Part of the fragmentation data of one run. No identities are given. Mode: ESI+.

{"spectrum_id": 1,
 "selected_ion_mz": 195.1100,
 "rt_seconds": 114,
 "ms2": [[129.994, 13], [135.051, 100], [136.048, 28], [136.072, 90], [136.933, 7], [137.073, 28], [148.067, 26], [153.067, 24], [158.968, 22], [163.036, 47], [166.954, 24], [172.961, 25], [175.968, 35]]}

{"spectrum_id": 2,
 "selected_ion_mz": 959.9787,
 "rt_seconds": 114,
 "ms2": [[393.120, 57], [444.516, 43], [488.091, 76], [490.898, 74], [550.715, 74], [597.962, 63], [704.621, 65], [713.911, 88], [753.864, 88], [784.979, 86], [826.002, 51], [873.891, 100], [914.125, 59], [958.000, 80]]}

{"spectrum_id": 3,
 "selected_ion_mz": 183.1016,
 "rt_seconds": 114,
 "ms2": [[84.969, 29], [97.968, 38], [98.972, 46], [113.963, 28], [118.885, 13], [131.969, 35], [137.969, 21], [141.959, 100], [144.003, 30], [159.967, 90], [165.089, 28], [180.017, 32]]}

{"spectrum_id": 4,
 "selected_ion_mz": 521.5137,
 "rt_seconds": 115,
 "ms2": [[180.947, 41], [229.918, 38], [293.835, 39], [305.950, 26], [369.987, 42], [397.473, 27], [411.107, 41], [428.850, 45], [433.943, 32], [452.891, 41], [481.126, 44], [498.487, 100], [507.488, 39], [507.994, 57]]}

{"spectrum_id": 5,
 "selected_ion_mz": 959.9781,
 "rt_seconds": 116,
 "ms2": [[136.069, 53], [467.918, 80], [558.728, 70], [692.182, 52], [713.969, 48], [728.892, 63], [758.715, 100], [763.131, 52], [883.901, 70], [901.972, 55], [902.013, 48], [921.963, 48], [949.899, 72], [949.991, 55]]}

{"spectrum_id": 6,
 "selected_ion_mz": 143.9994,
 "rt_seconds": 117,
 "ms2": [[79.967, 24], [83.019, 22], [84.958, 100], [84.982, 14], [102.971, 20], [104.008, 16], [107.087, 29], [121.961, 21], [122.021, 17], [125.097, 23], [125.985, 21], [126.016, 20], [127.078, 20], [127.900, 19]]}

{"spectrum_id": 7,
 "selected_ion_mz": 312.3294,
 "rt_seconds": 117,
 "ms2": [[83.082, 45], [85.099, 100], [86.100, 42], [99.115, 47], [117.954, 43], [142.174, 49], [153.054, 49], [156.195, 46], [169.194, 71], [187.146, 48], [189.167, 55], [199.057, 47], [240.004, 42], [253.197, 46]]}

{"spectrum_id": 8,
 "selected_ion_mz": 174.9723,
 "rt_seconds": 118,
 "ms2": [[123.073, 35], [125.868, 41], [135.004, 41], [147.036, 34], [151.017, 20], [157.029, 26], [158.000, 23], [158.966, 32], [158.986, 23], [159.099, 40], [166.025, 43], [174.973, 100]]}

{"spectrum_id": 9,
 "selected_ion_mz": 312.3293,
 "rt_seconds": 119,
 "ms2": [[85.101, 100], [97.100, 29], [99.117, 31], [113.131, 44], [127.147, 74], [176.068, 31], [183.211, 32], [200.238, 34], [211.235, 34], [249.059, 35], [253.285, 40], [266.853, 31], [281.074, 45], [296.750, 40]]}

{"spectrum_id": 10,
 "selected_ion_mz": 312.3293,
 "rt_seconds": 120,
 "ms2": [[85.103, 70], [93.067, 32], [99.115, 100], [113.131, 35], [119.082, 44], [127.147, 54], [155.176, 48], [169.197, 51], [177.041, 38], [247.139, 50], [253.289, 34], [260.036, 33], [310.208, 37], [310.271, 37]]}

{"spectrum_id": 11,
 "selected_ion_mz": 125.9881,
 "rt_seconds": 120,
 "ms2": [[84.961, 100], [94.968, 15], [101.028, 39], [112.030, 14], [115.024, 14], [118.040, 35], [124.039, 30]]}

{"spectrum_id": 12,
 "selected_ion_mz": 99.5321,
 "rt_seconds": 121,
 "ms2": [[79.017, 100], [88.023, 84], [91.025, 27], [97.028, 69]]}

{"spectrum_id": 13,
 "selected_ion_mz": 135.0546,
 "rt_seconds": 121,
 "ms2": [[86.063, 34], [97.989, 24], [98.052, 8], [115.999, 25], [122.868, 39], [127.866, 3], [135.055, 100]]}

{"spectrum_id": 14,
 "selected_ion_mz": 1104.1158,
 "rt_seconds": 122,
 "ms2": [[104.144, 9], [181.083, 22], [181.991, 7], [183.100, 100], [184.103, 13], [185.109, 9], [577.029, 10], [620.223, 9], [929.320, 6], [943.984, 9], [944.036, 13], [944.980, 13], [946.054, 7], [1031.963, 8]]}

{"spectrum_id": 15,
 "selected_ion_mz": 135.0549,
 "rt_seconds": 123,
 "ms2": [[75.053, 22], [95.988, 34], [97.978, 40], [107.994, 35], [115.007, 30], [124.975, 31], [125.002, 6], [131.971, 20], [135.052, 100]]}

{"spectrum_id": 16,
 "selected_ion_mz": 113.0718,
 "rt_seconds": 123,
 "ms2": [[86.059, 100], [87.066, 38], [89.001, 34], [99.024, 10], [113.068, 57]]}

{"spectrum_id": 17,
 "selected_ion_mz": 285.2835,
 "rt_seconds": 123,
 "ms2": [[85.100, 100], [86.102, 40], [99.115, 71], [123.121, 40], [125.058, 34], [142.169, 35], [145.123, 40], [155.180, 36], [173.972, 46], [185.962, 36], [201.187, 32], [229.225, 39], [253.222, 34], [259.036, 34]]}

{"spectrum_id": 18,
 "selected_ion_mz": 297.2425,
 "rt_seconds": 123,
 "ms2": [[97.115, 29], [133.982, 47], [137.080, 38], [180.946, 33], [183.104, 29], [184.946, 37], [187.168, 28], [232.922, 29], [257.155, 35], [257.250, 100], [258.246, 32], [275.260, 67], [279.227, 28], [297.238, 93]]}

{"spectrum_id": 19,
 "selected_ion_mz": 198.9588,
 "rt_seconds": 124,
 "ms2": [[106.995, 54], [117.937, 44], [140.953, 46], [146.044, 58], [152.141, 43], [152.951, 43], [156.956, 50], [156.984, 50], [161.989, 50], [174.971, 100], [176.988, 52], [177.979, 54], [188.045, 55], [196.133, 54]]}

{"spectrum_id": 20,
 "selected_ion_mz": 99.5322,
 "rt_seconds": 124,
 "ms2": [[79.013, 27], [88.023, 100], [97.030, 91]]}

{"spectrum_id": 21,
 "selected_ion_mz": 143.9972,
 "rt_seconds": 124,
 "ms2": [[85.064, 40], [97.993, 44], [104.008, 67], [125.988, 100], [144.001, 44]]}

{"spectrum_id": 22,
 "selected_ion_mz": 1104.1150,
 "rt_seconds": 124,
 "ms2": [[124.949, 8], [132.056, 8], [165.838, 8], [173.948, 11], [174.105, 8], [179.066, 9], [181.056, 7], [181.083, 16], [182.082, 11], [183.099, 100], [184.098, 10], [185.122, 8], [872.650, 8], [972.092, 10]]}

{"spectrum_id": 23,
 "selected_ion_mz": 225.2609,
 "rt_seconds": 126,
 "ms2": [[85.099, 73], [100.119, 62], [111.052, 82], [123.075, 72], [141.170, 100], [141.957, 60], [147.999, 92], [161.001, 48], [166.954, 43], [167.067, 70], [184.960, 78], [186.896, 80], [198.959, 58], [208.016, 47]]}

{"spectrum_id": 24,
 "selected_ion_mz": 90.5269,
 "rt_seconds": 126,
 "ms2": [[79.021, 16], [79.024, 19], [88.023, 100], [88.048, 6], [88.073, 15]]}

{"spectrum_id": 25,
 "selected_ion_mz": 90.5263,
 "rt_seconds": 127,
 "ms2": [[75.015, 25], [79.020, 36], [80.022, 44], [87.003, 34], [88.023, 100], [88.888, 14]]}

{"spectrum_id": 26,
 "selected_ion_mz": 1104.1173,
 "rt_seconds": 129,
 "ms2": [[179.065, 13], [181.083, 36], [183.100, 100], [184.103, 19], [491.105, 12], [657.959, 10], [779.694, 13], [797.362, 10], [921.981, 8], [943.997, 15], [944.996, 12], [1006.971, 8], [1018.013, 13], [1025.852, 8]]}

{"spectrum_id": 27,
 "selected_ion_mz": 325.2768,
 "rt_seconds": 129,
 "ms2": [[81.077, 31], [83.082, 24], [127.150, 31], [151.149, 32], [173.023, 25], [187.164, 22], [223.207, 26], [255.045, 29], [267.264, 78], [268.268, 24], [274.077, 33], [285.278, 100], [289.082, 28], [303.315, 26]]}

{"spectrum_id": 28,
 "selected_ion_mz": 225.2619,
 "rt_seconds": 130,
 "ms2": [[85.102, 100], [88.939, 49], [97.023, 54], [141.956, 86], [154.998, 59], [155.180, 60], [160.995, 57], [162.010, 70], [171.070, 51], [183.163, 53], [200.133, 70], [200.153, 55], [203.163, 51], [213.066, 62]]}

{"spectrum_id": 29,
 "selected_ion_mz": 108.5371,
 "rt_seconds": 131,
 "ms2": [[86.004, 61], [87.006, 100], [92.925, 51], [95.010, 77], [97.027, 84], [97.125, 36], [100.970, 41], [106.040, 96]]}

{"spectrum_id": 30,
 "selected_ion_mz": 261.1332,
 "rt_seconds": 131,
 "ms2": [[113.058, 30], [172.947, 22], [180.011, 26], [181.045, 25], [189.140, 26], [203.046, 27], [218.931, 29], [219.111, 31], [221.043, 28], [235.078, 24], [236.948, 35], [249.059, 31], [254.955, 25], [261.129, 100]]}

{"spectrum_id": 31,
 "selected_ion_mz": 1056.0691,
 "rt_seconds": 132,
 "ms2": [[90.980, 35], [135.050, 31], [183.098, 35], [197.068, 29], [426.888, 29], [663.290, 28], [697.791, 38], [744.707, 29], [760.369, 27], [842.572, 28], [943.984, 100], [944.977, 30], [1005.949, 34], [1026.023, 26]]}

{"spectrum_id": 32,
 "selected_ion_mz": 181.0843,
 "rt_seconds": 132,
 "ms2": [[97.977, 100], [105.954, 32], [123.082, 39], [124.973, 17], [139.968, 47], [140.029, 34], [141.965, 21], [141.984, 28], [143.991, 36], [144.032, 35], [159.975, 30], [165.055, 42], [165.117, 43]]}

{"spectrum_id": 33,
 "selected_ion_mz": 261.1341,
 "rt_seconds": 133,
 "ms2": [[143.989, 42], [162.010, 74], [171.106, 45], [174.003, 63], [200.930, 60], [203.027, 53], [203.978, 45], [218.108, 41], [222.044, 39], [232.849, 49], [236.942, 100], [237.074, 55], [237.950, 42], [248.156, 54]]}

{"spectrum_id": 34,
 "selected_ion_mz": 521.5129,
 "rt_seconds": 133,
 "ms2": [[95.010, 30], [250.942, 29], [319.943, 29], [395.469, 35], [405.894, 31], [442.482, 37], [443.858, 35], [465.396, 32], [469.873, 29], [479.152, 34], [498.488, 100], [500.990, 35], [507.508, 41], [516.518, 36]]}

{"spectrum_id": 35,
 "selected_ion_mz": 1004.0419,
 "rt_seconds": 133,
 "ms2": [[299.159, 37], [339.135, 39], [368.992, 30], [383.118, 31], [405.065, 34], [637.974, 29], [753.328, 27], [769.312, 44], [800.707, 34], [838.478, 38], [843.605, 28], [896.473, 46], [944.004, 100], [944.994, 67]]}

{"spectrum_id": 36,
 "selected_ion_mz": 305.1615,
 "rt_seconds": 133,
 "ms2": [[107.069, 25], [137.057, 28], [156.874, 31], [169.101, 28], [188.066, 21], [210.101, 4], [227.884, 27], [237.883, 22], [256.071, 20], [268.066, 31], [273.952, 8], [287.121, 21], [289.302, 12], [305.159, 100]]}

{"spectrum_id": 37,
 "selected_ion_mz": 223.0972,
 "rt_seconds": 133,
 "ms2": [[85.099, 32], [141.937, 28], [141.961, 31], [152.958, 24], [153.121, 26], [158.052, 32], [171.119, 32], [177.059, 28], [177.115, 34], [195.049, 32], [198.051, 37], [198.959, 34], [201.136, 29], [223.095, 100]]}

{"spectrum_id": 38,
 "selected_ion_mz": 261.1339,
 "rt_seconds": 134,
 "ms2": [[143.998, 11], [175.046, 8], [181.051, 8], [183.042, 12], [203.070, 8], [207.105, 10], [218.940, 8], [228.960, 10], [229.137, 11], [233.970, 8], [238.908, 8], [241.040, 11], [255.944, 8], [261.132, 100]]}

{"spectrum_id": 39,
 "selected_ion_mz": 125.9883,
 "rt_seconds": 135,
 "ms2": [[78.992, 40], [82.032, 40], [84.956, 100], [85.016, 62], [97.999, 52], [102.026, 46], [102.966, 45], [106.030, 6], [116.986, 50], [117.038, 39], [118.025, 38], [120.982, 37], [123.860, 27], [124.041, 11]]}

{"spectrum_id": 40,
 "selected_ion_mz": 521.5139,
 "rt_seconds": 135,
 "ms2": [[134.040, 45], [201.029, 36], [228.906, 36], [246.927, 38], [322.088, 45], [343.916, 48], [376.981, 48], [408.836, 43], [425.964, 37], [498.515, 100], [499.509, 35], [501.778, 34], [507.488, 98], [519.025, 40]]}

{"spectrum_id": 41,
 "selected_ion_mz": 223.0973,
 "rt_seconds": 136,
 "ms2": [[85.099, 59], [110.974, 63], [116.061, 70], [118.926, 52], [142.967, 73], [145.115, 54], [152.060, 73], [152.949, 54], [164.071, 59], [182.958, 77], [198.955, 100], [200.936, 63], [203.053, 65], [223.096, 59]]}

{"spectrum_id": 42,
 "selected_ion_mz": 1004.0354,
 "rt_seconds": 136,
 "ms2": [[183.098, 28], [355.995, 27], [494.999, 28], [715.180, 36], [716.979, 25], [819.914, 25], [821.583, 33], [830.963, 32], [907.312, 25], [913.493, 66], [916.940, 26], [923.823, 26], [943.988, 100], [945.118, 25]]}

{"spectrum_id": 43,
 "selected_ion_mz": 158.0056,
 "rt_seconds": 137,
 "ms2": [[77.021, 42], [97.969, 35], [107.992, 33], [114.976, 38], [122.991, 38], [124.971, 36], [133.986, 37], [134.962, 44], [136.034, 38], [137.052, 46], [139.079, 100], [142.120, 36], [142.983, 38], [146.041, 51]]}

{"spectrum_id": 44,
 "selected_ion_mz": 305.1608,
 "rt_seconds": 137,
 "ms2": [[109.113, 51], [137.060, 100], [154.823, 53], [193.992, 54], [214.162, 36], [218.967, 67], [250.070, 57], [259.059, 51], [266.223, 40], [276.086, 62], [282.924, 64], [288.920, 47], [292.082, 41], [303.114, 38]]}

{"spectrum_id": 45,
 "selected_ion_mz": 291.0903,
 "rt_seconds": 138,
 "ms2": [[107.970, 36], [123.043, 61], [124.048, 31], [125.069, 36], [127.038, 30], [139.045, 100], [169.047, 29], [207.062, 33], [214.913, 28], [223.100, 30], [227.044, 34], [273.095, 35], [289.227, 29], [291.087, 51]]}

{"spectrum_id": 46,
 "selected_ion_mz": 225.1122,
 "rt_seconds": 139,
 "ms2": [[85.105, 26], [126.953, 20], [130.998, 20], [143.997, 28], [147.048, 26], [155.009, 23], [179.108, 20], [182.981, 25], [184.966, 27], [192.037, 20], [192.064, 25], [195.049, 23], [212.048, 24], [225.111, 100]]}

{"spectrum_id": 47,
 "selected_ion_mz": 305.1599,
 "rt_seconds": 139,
 "ms2": [[81.068, 57], [107.069, 64], [128.150, 60], [136.071, 51], [137.056, 100], [145.051, 44], [171.997, 74], [188.907, 59], [213.083, 60], [221.064, 51], [276.052, 49], [286.168, 59], [286.922, 65], [287.262, 65]]}

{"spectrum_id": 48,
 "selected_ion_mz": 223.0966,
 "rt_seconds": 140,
 "ms2": [[127.148, 17], [141.166, 15], [141.954, 21], [162.942, 20], [166.122, 15], [180.952, 14], [183.995, 15], [189.137, 17], [207.151, 17], [210.153, 18], [211.056, 16], [213.054, 14], [218.006, 15], [223.093, 100]]}

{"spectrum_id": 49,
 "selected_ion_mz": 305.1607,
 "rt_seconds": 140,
 "ms2": [[85.064, 91], [86.109, 91], [107.068, 100], [137.059, 62], [157.016, 64], [216.052, 70], [218.955, 62], [221.055, 85], [235.042, 57], [259.116, 32], [263.908, 66], [282.008, 94], [303.124, 36]]}

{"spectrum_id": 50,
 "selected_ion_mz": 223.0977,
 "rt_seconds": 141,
 "ms2": [[97.991, 15], [142.977, 19], [149.022, 17], [155.175, 17], [159.976, 33], [164.071, 17], [183.136, 18], [189.118, 18], [189.145, 18], [191.122, 18], [199.021, 15], [206.113, 17], [211.053, 29], [223.095, 100]]}

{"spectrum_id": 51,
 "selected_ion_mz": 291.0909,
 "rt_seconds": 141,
 "ms2": [[123.041, 78], [139.037, 100], [147.044, 28], [153.054, 27], [166.061, 31], [177.057, 31], [189.000, 31], [205.087, 33], [207.097, 40], [227.161, 33], [231.068, 30], [277.084, 32], [278.181, 29], [291.088, 64]]}

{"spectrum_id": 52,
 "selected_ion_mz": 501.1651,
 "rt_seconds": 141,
 "ms2": [[147.084, 72], [177.046, 88], [205.931, 72], [224.087, 72], [264.014, 86], [301.057, 88], [334.944, 100], [359.877, 90], [390.156, 74], [396.030, 86], [441.318, 82], [448.895, 84], [450.400, 100], [457.127, 92]]}

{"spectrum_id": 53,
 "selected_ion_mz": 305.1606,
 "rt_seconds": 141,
 "ms2": [[107.077, 16], [127.040, 20], [137.068, 21], [154.062, 13], [155.108, 19], [181.056, 21], [210.058, 23], [235.081, 13], [241.077, 14], [247.048, 14], [261.857, 23], [265.140, 21], [303.135, 16], [305.156, 100]]}

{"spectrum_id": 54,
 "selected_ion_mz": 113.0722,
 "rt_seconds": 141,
 "ms2": [[86.062, 86], [87.060, 39], [113.073, 100]]}

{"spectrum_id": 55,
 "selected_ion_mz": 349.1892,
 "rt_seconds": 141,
 "ms2": [[93.082, 33], [111.119, 33], [125.055, 37], [153.056, 34], [174.105, 25], [185.081, 100], [260.912, 36], [270.039, 38], [291.131, 25], [302.069, 25], [303.038, 31], [307.203, 37], [347.210, 35], [347.243, 42]]}

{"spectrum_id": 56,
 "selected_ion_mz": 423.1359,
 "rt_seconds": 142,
 "ms2": [[95.051, 31], [139.032, 66], [165.058, 32], [181.051, 31], [223.011, 31], [223.093, 33], [226.113, 35], [280.997, 32], [291.085, 100], [315.206, 30], [362.050, 34], [370.120, 35], [382.141, 48], [393.040, 32]]}

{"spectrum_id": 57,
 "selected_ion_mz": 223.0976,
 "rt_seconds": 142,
 "ms2": [[85.099, 11], [99.117, 10], [140.965, 13], [176.972, 12], [182.131, 14], [198.962, 10], [201.990, 11], [207.137, 18], [207.967, 11], [211.094, 10], [215.024, 11], [216.967, 10], [216.986, 12], [223.094, 100]]}

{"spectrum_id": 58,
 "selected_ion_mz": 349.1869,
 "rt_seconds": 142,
 "ms2": [[79.096, 69], [125.062, 51], [153.054, 89], [154.060, 66], [165.053, 56], [185.078, 100], [202.999, 49], [242.044, 55], [256.017, 66], [276.148, 62], [289.149, 59], [291.205, 49], [320.907, 53], [327.276, 69]]}

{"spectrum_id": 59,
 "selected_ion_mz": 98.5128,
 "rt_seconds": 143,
 "ms2": [[79.015, 13], [87.002, 50], [88.020, 100]]}

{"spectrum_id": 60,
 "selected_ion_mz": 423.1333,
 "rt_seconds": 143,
 "ms2": [[139.037, 35], [139.064, 29], [147.045, 29], [149.044, 43], [214.992, 32], [223.098, 31], [225.103, 27], [258.153, 44], [258.937, 30], [282.934, 44], [291.081, 100], [292.092, 61], [355.665, 37], [378.140, 30]]}

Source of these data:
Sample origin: Homo sapiens
Instrument: maXis
This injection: method: C18 reverse phase, ESI positive, maXis; extract: ethanol-water (1:1); material: swab of mobile phone surface
Dataset: Trace detection of skin molecules on objects Volunteers 12-39 MS/MS Data
Repository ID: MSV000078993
